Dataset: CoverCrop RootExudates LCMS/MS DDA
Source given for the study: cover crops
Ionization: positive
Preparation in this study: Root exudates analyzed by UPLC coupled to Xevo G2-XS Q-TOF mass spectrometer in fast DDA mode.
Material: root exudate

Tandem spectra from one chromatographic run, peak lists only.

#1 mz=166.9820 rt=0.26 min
80.944 ... 5;
84.959 ... 100;
84.963 ... 58;
107.900 ... 8;
124.065 ... 11;
125.069 ... 14

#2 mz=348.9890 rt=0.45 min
112.101 ... 9;
140.997 ... 9;
143.015 ... 8;
157.030 ... 8;
159.009 ... 6;
161.971 ... 9;
169.028 ... 18;
171.044 ... 32;
187.003 ... 20;
189.967 ... 22;
200.008 ... 7;
201.017 ... 10;
215.034 ... 100;
233.006 ... 6;
246.015 ... 13;
259.023 ... 11;
261.041 ... 16;
305.029 ... 12

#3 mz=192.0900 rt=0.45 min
60.053 ... 19;
85.051 ... 8;
88.031 ... 5;
89.021 ... 22;
89.028 ... 13;
90.052 ... 7;
91.954 ... 5;
98.055 ... 5;
98.094 ... 5;
104.105 ... 9;
115.042 ... 7;
130.104 ... 28;
133.074 ... 10;
148.116 ... 100;
149.118 ... 13;
160.139 ... 5;
174.110 ... 8;
174.125 ... 7

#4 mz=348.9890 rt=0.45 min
112.101 ... 14;
127.074 ... 68;
156.024 ... 9;
161.970 ... 10;
169.028 ... 22;
171.044 ... 33;
187.003 ... 26;
189.964 ... 13;
200.011 ... 14;
201.017 ... 6;
215.035 ... 100;
216.042 ... 8;
233.012 ... 6;
246.015 ... 17;
259.021 ... 27;
259.034 ... 7;
261.037 ... 8;
305.029 ... 8

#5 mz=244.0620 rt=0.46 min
83.061 ... 100;
84.045 ... 9;
93.045 ... 9;
98.024 ... 5;
99.008 ... 10;
109.076 ... 23;
116.038 ... 10;
129.067 ... 68;
135.056 ... 78;
139.052 ... 13;
153.063 ... 5;
153.071 ... 5;
155.082 ... 18;
167.047 ... 4;
181.061 ... 28;
181.071 ... 5;
185.057 ... 10;
227.070 ... 5

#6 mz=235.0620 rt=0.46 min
56.050 ... 16;
70.063 ... 9;
74.059 ... 8;
86.062 ... 32;
88.039 ... 10;
102.054 ... 53;
102.064 ... 37;
103.059 ... 8;
114.053 ... 17;
132.066 ... 100;
132.072 ... 36;
143.084 ... 9;
144.082 ... 9;
151.046 ... 8;
160.063 ... 8;
163.093 ... 11;
174.066 ... 12;
178.086 ... 7

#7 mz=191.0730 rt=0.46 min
62.062 ... 9;
79.056 ... 6;
84.046 ... 100;
94.070 ... 8;
96.086 ... 9;
98.099 ... 26;
105.073 ... 11;
105.977 ... 6;
108.087 ... 8;
118.065 ... 7;
128.068 ... 14;
128.074 ... 12;
131.074 ... 9;
132.083 ... 12;
145.073 ... 7;
146.095 ... 20;
164.073 ... 14;
174.080 ... 11

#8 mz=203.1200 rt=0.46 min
70.064 ... 100;
70.070 ... 70;
70.075 ... 26;
71.054 ... 39;
71.060 ... 40;
84.050 ... 25;
85.031 ... 47;
99.045 ... 30;
99.051 ... 41;
100.044 ... 33;
101.022 ... 38;
116.070 ... 44;
130.064 ... 29;
140.074 ... 30;
145.050 ... 74;
155.040 ... 47;
158.078 ... 37;
158.130 ... 58

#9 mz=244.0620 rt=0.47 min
83.061 ... 100;
84.044 ... 14;
92.053 ... 5;
93.046 ... 17;
99.010 ... 6;
100.113 ... 12;
109.076 ... 48;
112.051 ... 7;
114.091 ... 12;
129.068 ... 70;
135.057 ... 87;
139.052 ... 22;
153.063 ... 9;
153.072 ... 10;
155.083 ... 27;
181.063 ... 47;
185.055 ... 13;
227.069 ... 11

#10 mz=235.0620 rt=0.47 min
56.048 ... 8;
74.057 ... 6;
81.069 ... 6;
86.063 ... 38;
102.055 ... 76;
114.057 ... 9;
127.073 ... 7;
132.067 ... 100;
133.066 ... 6;
138.056 ... 16;
143.091 ... 6;
148.117 ... 8;
149.062 ... 5;
174.081 ... 15;
177.055 ... 6;
190.089 ... 12;
192.094 ... 6;
218.081 ... 9

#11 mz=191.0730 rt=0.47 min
81.074 ... 25;
84.046 ... 100;
93.060 ... 21;
94.064 ... 19;
98.096 ... 42;
98.102 ... 21;
117.058 ... 18;
120.084 ... 16;
128.071 ... 16;
131.072 ... 31;
132.082 ... 37;
133.085 ... 17;
145.045 ... 17;
146.068 ... 14;
146.100 ... 33;
148.114 ... 23;
174.088 ... 19;
177.082 ... 20

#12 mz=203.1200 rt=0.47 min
70.064 ... 99;
71.053 ... 38;
85.028 ... 57;
87.044 ... 28;
99.047 ... 41;
101.022 ... 37;
117.061 ... 30;
130.066 ... 35;
138.057 ... 100;
143.075 ... 38;
145.059 ... 50;
150.057 ... 89;
158.082 ... 29;
162.056 ... 36;
173.050 ... 30;
175.067 ... 32;
176.075 ... 44;
186.098 ... 37

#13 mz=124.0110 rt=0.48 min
52.021 ... 9;
77.042 ... 9;
78.031 ... 36;
78.036 ... 100;
79.037 ... 8;
79.057 ... 10;
79.063 ... 11;
80.049 ... 81;
80.055 ... 24;
81.050 ... 9;
81.059 ... 14;
82.065 ... 13;
94.064 ... 10;
94.073 ... 15;
96.087 ... 11;
108.047 ... 10;
108.071 ... 8;
109.057 ... 10

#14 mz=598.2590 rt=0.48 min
172.146 ... 16;
187.040 ... 6;
265.087 ... 23;
266.092 ... 3;
301.157 ... 13;
436.223 ... 100;
437.228 ... 19

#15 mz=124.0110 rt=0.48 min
77.039 ... 24;
77.047 ... 11;
78.034 ... 100;
78.041 ... 24;
79.047 ... 12;
80.050 ... 54;
81.047 ... 6;
81.060 ... 6;
82.070 ... 7;
104.063 ... 16;
105.074 ... 6;
106.029 ... 9;
106.075 ... 8;
107.065 ... 7;
108.050 ... 11;
108.068 ... 9;
109.053 ... 14;
122.102 ... 7

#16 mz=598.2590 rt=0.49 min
155.119 ... 3;
172.145 ... 16;
187.040 ... 4;
198.126 ... 3;
265.086 ... 21;
266.092 ... 2;
301.157 ... 17;
436.223 ... 100;
437.227 ... 16

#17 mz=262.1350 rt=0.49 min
83.086 ... 3;
96.046 ... 6;
97.029 ... 24;
112.113 ... 5;
115.040 ... 8;
126.056 ... 3;
127.039 ... 7;
144.066 ... 23;
162.076 ... 9;
226.145 ... 8;
244.155 ... 100;
245.159 ... 10

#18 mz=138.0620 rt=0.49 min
77.038 ... 12;
79.053 ... 17;
79.058 ... 11;
81.069 ... 15;
81.074 ... 12;
92.047 ... 8;
92.053 ... 19;
94.066 ... 100;
95.075 ... 56;
96.080 ... 19;
108.081 ... 18;
108.090 ... 8;
109.087 ... 9;
110.066 ... 9;
110.099 ... 19;
120.088 ... 11;
122.065 ... 8;
123.070 ... 16

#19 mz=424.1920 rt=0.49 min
112.118 ... 4;
144.063 ... 2;
226.147 ... 11;
244.154 ... 100;
245.157 ... 11;
262.165 ... 2;
406.207 ... 49;
407.215 ... 4

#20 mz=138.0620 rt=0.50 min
54.037 ... 6;
65.041 ... 6;
77.039 ... 18;
79.055 ... 12;
81.070 ... 13;
91.056 ... 7;
92.052 ... 17;
93.048 ... 11;
93.067 ... 11;
94.065 ... 100;
95.066 ... 8;
95.076 ... 37;
96.080 ... 23;
108.084 ... 18;
110.096 ... 8;
122.059 ... 13;
123.072 ... 19;
136.079 ... 7

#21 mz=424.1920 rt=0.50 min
127.040 ... 2;
144.064 ... 3;
226.144 ... 7;
244.156 ... 100;
245.158 ... 10;
245.172 ... 2;
406.210 ... 40;
407.205 ... 3;
407.216 ... 7

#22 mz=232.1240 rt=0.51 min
55.060 ... 4;
72.042 ... 7;
72.047 ... 16;
83.086 ... 13;
85.030 ... 20;
114.055 ... 32;
115.039 ... 3;
116.048 ... 2;
132.065 ... 42;
154.080 ... 2;
196.130 ... 3;
201.048 ... 2;
214.145 ... 100;
215.138 ... 2;
215.150 ... 7

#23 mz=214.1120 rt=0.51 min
55.051 ... 11;
55.060 ... 25;
72.044 ... 28;
83.086 ... 33;
84.097 ... 9;
85.028 ... 25;
87.049 ... 8;
98.100 ... 15;
108.082 ... 9;
114.055 ... 100;
114.062 ... 27;
122.064 ... 12;
124.109 ... 10;
132.060 ... 10;
132.069 ... 55;
142.128 ... 11;
170.065 ... 8;
196.135 ... 28

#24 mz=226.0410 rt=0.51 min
68.030 ... 11;
94.070 ... 12;
96.048 ... 16;
97.081 ... 28;
107.055 ... 11;
107.073 ... 17;
112.117 ... 19;
134.063 ... 24;
137.057 ... 9;
144.046 ... 27;
149.026 ... 100;
162.050 ... 21;
162.060 ... 77;
162.071 ... 16;
163.043 ... 11;
164.103 ... 9;
180.057 ... 14;
180.077 ... 16

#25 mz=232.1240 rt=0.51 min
72.043 ... 7;
72.049 ... 11;
83.086 ... 7;
84.046 ... 2;
85.030 ... 14;
85.035 ... 5;
100.115 ... 2;
114.055 ... 27;
132.066 ... 43;
196.136 ... 4;
214.144 ... 100;
215.148 ... 7;
215.158 ... 2

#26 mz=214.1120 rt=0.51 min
72.041 ... 22;
72.048 ... 67;
79.055 ... 12;
83.088 ... 56;
85.030 ... 60;
86.071 ... 21;
110.984 ... 11;
114.056 ... 100;
115.065 ... 10;
118.930 ... 10;
122.097 ... 11;
128.073 ... 9;
132.060 ... 10;
140.910 ... 11;
151.090 ... 16;
168.100 ... 15;
169.131 ... 16;
214.112 ... 10

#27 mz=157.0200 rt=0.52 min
68.063 ... 9;
81.026 ... 6;
83.011 ... 5;
83.059 ... 6;
84.065 ... 8;
99.010 ... 13;
109.030 ... 7;
111.046 ... 100;
111.075 ... 5;
112.047 ... 11;
112.053 ... 5;
115.055 ... 6;
118.065 ... 13;
122.028 ... 13;
128.066 ... 5;
150.058 ... 6

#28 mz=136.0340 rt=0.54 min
53.004 ... 13;
53.944 ... 11;
67.038 ... 8;
91.060 ... 9;
92.018 ... 7;
92.029 ... 9;
94.040 ... 6;
119.036 ... 100

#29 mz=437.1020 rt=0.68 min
112.112 ... 30;
158.818 ... 30;
167.104 ... 100;
191.992 ... 36;
201.996 ... 31;
210.069 ... 64;
258.143 ... 31;
264.003 ... 51;
273.906 ... 30;
284.916 ... 30;
287.070 ... 34;
305.100 ... 30;
324.004 ... 46;
338.935 ... 36;
347.109 ... 93;
401.105 ... 51;
419.109 ... 39;
420.199 ... 46

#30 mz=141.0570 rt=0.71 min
53.015 ... 7;
55.034 ... 10;
59.931 ... 5;
67.045 ... 11;
68.027 ... 26;
82.040 ... 100;
85.051 ... 36;
86.955 ... 8;
94.034 ... 28;
95.033 ... 26;
96.035 ... 9;
97.081 ... 10;
98.955 ... 5;
99.066 ... 15;
99.075 ... 12;
100.961 ... 5;
124.069 ... 5

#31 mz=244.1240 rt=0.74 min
55.053 ... 31;
83.087 ... 66;
84.042 ... 36;
88.048 ... 30;
96.045 ... 100;
97.029 ... 63;
98.058 ... 27;
98.065 ... 30;
110.980 ... 36;
115.044 ... 55;
127.042 ... 26;
130.994 ... 31;
139.985 ... 27;
144.069 ... 78;
145.071 ... 26;
146.057 ... 33;
156.129 ... 36;
208.150 ... 27

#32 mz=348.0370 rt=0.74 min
97.030 ... 8;
100.081 ... 16;
110.975 ... 12;
128.991 ... 12;
135.116 ... 7;
136.055 ... 14;
136.067 ... 100;
145.015 ... 8;
145.972 ... 7;
147.044 ... 7;
154.969 ... 13;
168.007 ... 13;
171.042 ... 11;
172.982 ... 7;
195.074 ... 7;
215.034 ... 15;
231.035 ... 8;
247.992 ... 7

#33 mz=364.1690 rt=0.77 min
114.055 ... 14;
115.956 ... 6;
121.999 ... 5;
127.072 ... 5;
129.975 ... 7;
132.066 ... 5;
152.061 ... 6;
167.996 ... 7;
193.048 ... 11;
193.956 ... 5;
196.126 ... 7;
196.135 ... 13;
214.144 ... 100;
215.149 ... 19;
216.087 ... 8;
232.151 ... 5;
259.077 ... 6;
303.108 ... 6

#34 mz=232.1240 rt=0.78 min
60.046 ... 9;
68.055 ... 11;
72.045 ... 24;
83.089 ... 15;
84.046 ... 5;
85.028 ... 18;
85.035 ... 8;
96.049 ... 5;
100.114 ... 6;
111.041 ... 7;
114.052 ... 27;
114.060 ... 33;
115.037 ... 4;
132.065 ... 44;
142.120 ... 8;
196.134 ... 6;
214.145 ... 100;
215.146 ... 11

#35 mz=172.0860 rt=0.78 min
70.065 ... 100;
70.069 ... 44;
71.929 ... 5;
84.961 ... 5;
84.966 ... 6;
90.886 ... 5;
112.081 ... 5;
112.975 ... 5;
112.984 ... 5;
117.061 ... 5;
128.045 ... 7;
136.022 ... 4;
138.069 ... 12

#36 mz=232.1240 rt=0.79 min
72.042 ... 5;
72.048 ... 13;
83.086 ... 5;
83.091 ... 5;
85.027 ... 6;
85.033 ... 7;
98.095 ... 3;
102.055 ... 3;
111.046 ... 4;
114.055 ... 25;
114.067 ... 12;
116.073 ... 3;
132.064 ... 29;
132.074 ... 6;
196.138 ... 4;
214.145 ... 100;
215.138 ... 3;
215.148 ... 5

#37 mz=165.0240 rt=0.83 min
57.047 ... 9;
77.037 ... 11;
77.044 ... 7;
79.054 ... 6;
91.053 ... 5;
93.050 ... 9;
95.052 ... 12;
95.072 ... 5;
103.055 ... 5;
107.042 ... 5;
120.084 ... 51;
121.088 ... 100;
121.096 ... 28;
122.066 ... 10;
123.073 ... 11;
138.094 ... 8;
145.101 ... 6;
149.044 ... 7

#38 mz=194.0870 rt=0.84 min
53.942 ... 7;
77.038 ... 5;
89.061 ... 7;
94.073 ... 8;
95.020 ... 6;
107.051 ... 100;
107.078 ... 11;
108.055 ... 9;
120.064 ... 5;
123.064 ... 5;
133.991 ... 5;
134.985 ... 7;
135.040 ... 35;
135.046 ... 60;
136.048 ... 19;
137.025 ... 5;
141.047 ... 5;
164.060 ... 9

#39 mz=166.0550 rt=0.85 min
77.040 ... 8;
79.061 ... 25;
84.961 ... 75;
91.056 ... 18;
93.051 ... 5;
106.070 ... 6;
107.072 ... 6;
110.041 ... 7;
120.050 ... 5;
120.080 ... 46;
120.087 ... 38;
121.084 ... 45;
121.091 ... 100;
122.092 ... 7;
133.015 ... 5;
135.031 ... 8;
148.093 ... 19;
151.028 ... 6

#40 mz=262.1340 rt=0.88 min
83.056 ... 3;
96.046 ... 14;
97.030 ... 17;
97.037 ... 5;
112.112 ... 4;
115.038 ... 10;
127.032 ... 3;
127.043 ... 9;
130.055 ... 2;
130.997 ... 4;
144.065 ... 10;
144.072 ... 8;
162.073 ... 5;
162.085 ... 4;
226.137 ... 3;
226.146 ... 4;
244.157 ... 100;
245.162 ... 6

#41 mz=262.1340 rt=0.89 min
69.037 ... 7;
83.088 ... 5;
84.044 ... 4;
96.045 ... 8;
97.029 ... 17;
100.115 ... 5;
111.048 ... 6;
112.106 ... 8;
115.034 ... 5;
126.052 ... 5;
127.041 ... 7;
130.054 ... 7;
144.065 ... 26;
144.071 ... 10;
162.077 ... 6;
226.145 ... 17;
244.157 ... 100;
245.157 ... 11

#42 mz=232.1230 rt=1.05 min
72.042 ... 7;
72.048 ... 7;
81.076 ... 4;
83.087 ... 12;
83.092 ... 13;
85.034 ... 5;
97.032 ... 5;
114.052 ... 22;
114.058 ... 15;
115.038 ... 4;
130.927 ... 4;
132.063 ... 10;
132.072 ... 25;
133.071 ... 4;
139.096 ... 4;
214.145 ... 100;
215.145 ... 4;
215.153 ... 7

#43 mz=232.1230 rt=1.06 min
58.065 ... 5;
72.044 ... 22;
72.050 ... 7;
83.090 ... 7;
84.091 ... 5;
85.031 ... 33;
97.026 ... 7;
110.023 ... 7;
114.055 ... 69;
115.051 ... 35;
115.060 ... 10;
132.066 ... 70;
138.132 ... 7;
150.084 ... 9;
196.131 ... 15;
214.142 ... 100;
214.152 ... 46;
215.147 ... 11

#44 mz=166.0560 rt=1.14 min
55.032 ... 13;
77.042 ... 9;
81.070 ... 4;
84.961 ... 100;
103.051 ... 10;
103.057 ... 8;
104.061 ... 6;
120.079 ... 12;
121.068 ... 8;
122.092 ... 11;
137.099 ... 6;
148.076 ... 5;
149.072 ... 4;
149.103 ... 4

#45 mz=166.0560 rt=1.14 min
66.038 ... 7;
77.043 ... 31;
79.946 ... 8;
84.959 ... 100;
84.966 ... 42;
92.057 ... 19;
94.030 ... 15;
94.065 ... 7;
103.055 ... 28;
104.056 ... 7;
105.011 ... 8;
120.078 ... 18;
120.085 ... 15;
120.092 ... 13;
123.077 ... 8;
133.057 ... 9;
149.070 ... 9;
150.094 ... 9

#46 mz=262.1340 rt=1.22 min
80.051 ... 3;
83.087 ... 4;
84.043 ... 4;
96.044 ... 7;
96.052 ... 8;
97.028 ... 5;
97.033 ... 7;
102.054 ... 3;
112.090 ... 2;
115.042 ... 7;
127.037 ... 2;
140.982 ... 9;
144.065 ... 23;
158.980 ... 3;
190.093 ... 3;
226.142 ... 14;
244.155 ... 100;
244.167 ... 20

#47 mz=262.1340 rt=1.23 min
84.051 ... 3;
96.043 ... 10;
97.029 ... 14;
98.064 ... 3;
112.112 ... 8;
115.037 ... 8;
115.044 ... 4;
116.046 ... 6;
127.077 ... 4;
144.060 ... 11;
144.066 ... 21;
145.058 ... 4;
162.076 ... 6;
178.128 ... 4;
226.144 ... 8;
227.151 ... 5;
244.156 ... 100;
245.163 ... 10

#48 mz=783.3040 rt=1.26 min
215.969 ... 8;
253.013 ... 5;
385.034 ... 7;
606.919 ... 5;
667.246 ... 10;
747.936 ... 10;
783.302 ... 100

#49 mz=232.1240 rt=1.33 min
72.049 ... 25;
83.089 ... 19;
85.029 ... 35;
97.028 ... 6;
97.052 ... 11;
107.090 ... 8;
114.055 ... 7;
114.060 ... 6;
115.017 ... 10;
132.067 ... 26;
133.015 ... 27;
145.088 ... 7;
147.049 ... 12;
177.078 ... 12;
194.910 ... 8;
196.135 ... 7;
214.144 ... 100;
214.155 ... 36

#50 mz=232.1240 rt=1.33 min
55.060 ... 19;
72.044 ... 22;
79.058 ... 7;
85.028 ... 10;
85.032 ... 21;
94.058 ... 8;
114.053 ... 25;
114.062 ... 11;
116.072 ... 8;
132.063 ... 54;
132.071 ... 68;
134.881 ... 6;
168.061 ... 13;
172.135 ... 6;
186.087 ... 9;
196.139 ... 12;
214.144 ... 100;
215.155 ... 13

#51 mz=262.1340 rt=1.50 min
83.084 ... 6;
83.091 ... 3;
84.049 ... 4;
96.046 ... 10;
97.029 ... 31;
112.111 ... 7;
115.034 ... 4;
115.041 ... 10;
126.057 ... 10;
127.037 ... 3;
127.047 ... 7;
144.066 ... 23;
145.047 ... 3;
162.084 ... 5;
226.145 ... 7;
227.160 ... 3;
244.155 ... 100;
245.157 ... 11

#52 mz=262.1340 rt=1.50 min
96.043 ... 8;
96.053 ... 2;
97.028 ... 9;
97.035 ... 8;
98.101 ... 3;
112.110 ... 7;
112.118 ... 2;
115.042 ... 6;
126.051 ... 3;
126.063 ... 3;
127.041 ... 3;
144.066 ... 18;
162.078 ... 12;
226.136 ... 4;
226.146 ... 4;
244.155 ... 100;
245.156 ... 7;
245.170 ... 4

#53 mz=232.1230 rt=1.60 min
55.056 ... 5;
72.044 ... 21;
83.084 ... 8;
83.089 ... 4;
85.027 ... 10;
85.032 ... 14;
114.050 ... 6;
114.059 ... 9;
115.047 ... 8;
121.099 ... 7;
132.065 ... 43;
171.094 ... 4;
172.101 ... 6;
196.133 ... 7;
214.146 ... 100;
215.153 ... 7;
218.097 ... 4;
226.023 ... 5

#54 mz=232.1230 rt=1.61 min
55.055 ... 7;
60.046 ... 3;
72.039 ... 5;
72.046 ... 13;
83.088 ... 11;
85.028 ... 11;
85.035 ... 3;
86.034 ... 4;
107.083 ... 4;
113.908 ... 3;
114.056 ... 65;
121.149 ... 3;
132.067 ... 66;
196.145 ... 6;
214.144 ... 100;
215.037 ... 3;
215.146 ... 12;
215.155 ... 6

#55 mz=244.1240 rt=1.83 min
69.033 ... 13;
81.032 ... 4;
82.034 ... 4;
83.088 ... 13;
84.050 ... 7;
85.036 ... 9;
85.047 ... 5;
96.044 ... 12;
97.030 ... 100;
100.053 ... 4;
115.040 ... 13;
126.055 ... 10;
127.041 ... 12;
127.048 ... 5;
144.065 ... 48;
162.078 ... 18;
226.148 ... 7;
227.151 ... 4

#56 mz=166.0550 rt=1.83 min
77.034 ... 3;
77.038 ... 8;
79.057 ... 4;
84.954 ... 5;
84.961 ... 26;
91.055 ... 4;
91.060 ... 3;
92.045 ... 3;
93.063 ... 3;
93.070 ... 3;
103.055 ... 79;
104.064 ... 8;
120.081 ... 100;
121.089 ... 4;
149.069 ... 3

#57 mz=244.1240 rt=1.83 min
69.035 ... 12;
83.088 ... 15;
84.040 ... 10;
85.029 ... 10;
96.041 ... 14;
97.027 ... 100;
112.110 ... 10;
112.119 ... 17;
115.039 ... 39;
115.048 ... 10;
127.038 ... 17;
127.044 ... 15;
127.054 ... 8;
144.066 ... 95;
145.071 ... 15;
162.077 ... 19;
226.142 ... 16;
226.154 ... 9

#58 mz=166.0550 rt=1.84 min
77.035 ... 5;
77.039 ... 10;
79.055 ... 7;
84.962 ... 36;
91.062 ... 4;
93.068 ... 5;
93.073 ... 5;
102.052 ... 7;
103.056 ... 97;
104.067 ... 6;
104.073 ... 3;
107.047 ... 5;
118.067 ... 9;
119.066 ... 3;
119.074 ... 3;
120.082 ... 100;
121.079 ... 6;
121.090 ... 3

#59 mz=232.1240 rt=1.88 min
60.043 ... 2;
72.046 ... 17;
83.085 ... 10;
85.029 ... 9;
85.038 ... 2;
86.066 ... 4;
114.055 ... 29;
114.065 ... 7;
115.044 ... 2;
132.066 ... 44;
196.135 ... 6;
214.146 ... 100;
215.145 ... 4;
215.155 ... 3

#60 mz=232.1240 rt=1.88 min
68.051 ... 3;
72.044 ... 10;
72.048 ... 9;
83.084 ... 5;
83.088 ... 4;
84.051 ... 3;
85.033 ... 6;
86.060 ... 3;
97.030 ... 2;
114.055 ... 37;
115.051 ... 2;
115.062 ... 5;
132.066 ... 40;
187.093 ... 2;
196.127 ... 3;
196.141 ... 11;
214.145 ... 100;
215.150 ... 11

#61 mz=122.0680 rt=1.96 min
53.038 ... 15;
65.042 ... 46;
77.032 ... 19;
77.042 ... 74;
77.048 ... 21;
79.052 ... 91;
79.059 ... 18;
91.050 ... 26;
106.063 ... 70;
106.070 ... 100;
107.068 ... 55;
107.082 ... 20;
108.078 ... 22;
109.082 ... 15;
120.078 ... 17

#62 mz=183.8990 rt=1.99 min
84.960 ... 100;
96.052 ... 11;
98.963 ... 27;
98.979 ... 10;
99.973 ... 6;
102.092 ... 7;
102.952 ... 5;
123.118 ... 5;
124.900 ... 15;
125.026 ... 12;
140.044 ... 5;
158.063 ... 9;
167.065 ... 5

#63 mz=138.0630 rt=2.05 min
55.933 ... 35;
55.939 ... 20;
56.938 ... 20;
67.060 ... 22;
77.035 ... 37;
77.043 ... 42;
79.949 ... 18;
80.054 ... 63;
81.070 ... 21;
94.068 ... 98;
95.070 ... 40;
95.078 ... 46;
96.960 ... 20;
108.085 ... 19;
109.083 ... 19;
110.095 ... 100;
120.085 ... 22;
136.081 ... 48

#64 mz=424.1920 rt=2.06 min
139.057 ... 3;
140.071 ... 2;
190.119 ... 5;
226.137 ... 5;
226.145 ... 18;
226.157 ... 4;
227.143 ... 2;
244.154 ... 100;
245.159 ... 12;
262.167 ... 8;
290.047 ... 3;
310.049 ... 2;
324.011 ... 2;
334.067 ... 2;
406.211 ... 38;
407.210 ... 8

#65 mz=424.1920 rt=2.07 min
96.045 ... 4;
97.026 ... 2;
144.060 ... 4;
154.055 ... 3;
221.943 ... 2;
226.142 ... 15;
226.154 ... 3;
237.999 ... 2;
244.156 ... 100;
245.153 ... 5;
245.163 ... 17;
262.160 ... 5;
262.168 ... 8;
304.042 ... 2;
321.896 ... 3;
406.196 ... 18;
406.212 ... 23;
406.237 ... 2

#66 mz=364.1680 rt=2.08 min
72.043 ... 5;
132.064 ... 19;
132.077 ... 8;
164.105 ... 7;
173.084 ... 8;
177.067 ... 7;
196.121 ... 6;
196.139 ... 12;
214.145 ... 100;
232.151 ... 48;
233.167 ... 6;
255.958 ... 6;
263.144 ... 12;
277.172 ... 7;
281.143 ... 8;
282.954 ... 8;
303.159 ... 8;
324.909 ... 6

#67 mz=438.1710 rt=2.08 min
97.028 ... 6;
158.044 ... 18;
163.005 ... 13;
168.139 ... 9;
188.007 ... 6;
192.041 ... 10;
240.133 ... 10;
244.154 ... 12;
258.134 ... 100;
261.013 ... 6;
276.136 ... 7;
276.149 ... 16;
277.150 ... 6;
278.032 ... 6;
318.087 ... 8;
334.008 ... 9;
420.192 ... 25;
421.194 ... 14

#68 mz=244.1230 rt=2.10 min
55.053 ... 30;
81.034 ... 15;
83.086 ... 29;
85.026 ... 16;
85.033 ... 17;
96.045 ... 100;
96.055 ... 56;
97.029 ... 18;
97.035 ... 31;
99.045 ... 20;
110.975 ... 14;
112.115 ... 16;
127.036 ... 36;
127.045 ... 20;
144.069 ... 94;
178.118 ... 16;
180.134 ... 16;
226.152 ... 49

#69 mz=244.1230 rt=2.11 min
83.083 ... 21;
90.060 ... 13;
96.043 ... 72;
96.048 ... 100;
97.026 ... 25;
98.112 ... 33;
112.114 ... 20;
115.039 ... 22;
126.056 ... 13;
127.038 ... 40;
131.061 ... 15;
144.064 ... 68;
144.074 ... 20;
145.055 ... 11;
145.110 ... 42;
162.078 ... 15;
178.127 ... 31;
226.143 ... 16

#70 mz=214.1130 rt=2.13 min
55.051 ... 3;
55.055 ... 11;
72.045 ... 54;
72.050 ... 11;
81.073 ... 4;
83.085 ... 34;
83.092 ... 8;
84.045 ... 5;
85.029 ... 49;
86.060 ... 6;
98.094 ... 5;
110.098 ... 3;
114.056 ... 100;
115.043 ... 4;
115.057 ... 3;
132.063 ... 27;
132.070 ... 30;
196.131 ... 5

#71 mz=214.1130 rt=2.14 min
55.055 ... 13;
72.044 ... 59;
83.086 ... 31;
83.094 ... 7;
84.044 ... 4;
85.029 ... 55;
86.062 ... 4;
90.905 ... 3;
96.049 ... 4;
98.097 ... 9;
111.107 ... 3;
112.115 ... 3;
114.056 ... 100;
115.040 ... 4;
115.058 ... 5;
132.066 ... 60;
133.074 ... 4;
196.136 ... 8

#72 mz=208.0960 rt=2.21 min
59.050 ... 8;
84.959 ... 100;
84.969 ... 22;
94.031 ... 18;
105.072 ... 26;
108.052 ... 12;
120.954 ... 14;
121.034 ... 16;
121.067 ... 14;
121.089 ... 9;
122.971 ... 6;
132.080 ... 8;
134.069 ... 9;
134.106 ... 11;
144.090 ... 8;
163.128 ... 9;
177.106 ... 7;
191.123 ... 7

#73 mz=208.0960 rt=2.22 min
81.039 ... 4;
84.960 ... 100;
94.029 ... 18;
100.072 ... 4;
102.053 ... 4;
107.054 ... 5;
119.067 ... 4;
119.081 ... 4;
120.957 ... 7;
124.054 ... 4;
135.040 ... 3;
138.962 ... 4;
147.068 ... 11;
149.060 ... 8;
149.915 ... 5;
159.004 ... 3;
190.105 ... 4;
194.103 ... 4

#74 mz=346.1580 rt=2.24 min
84.083 ... 6;
101.121 ... 9;
121.059 ... 5;
132.021 ... 5;
132.067 ... 18;
132.075 ... 20;
164.080 ... 9;
196.134 ... 36;
196.148 ... 6;
202.088 ... 8;
203.125 ... 7;
210.149 ... 5;
212.064 ... 6;
214.144 ... 100;
231.081 ... 5;
242.149 ... 6;
247.040 ... 7;
259.066 ... 5
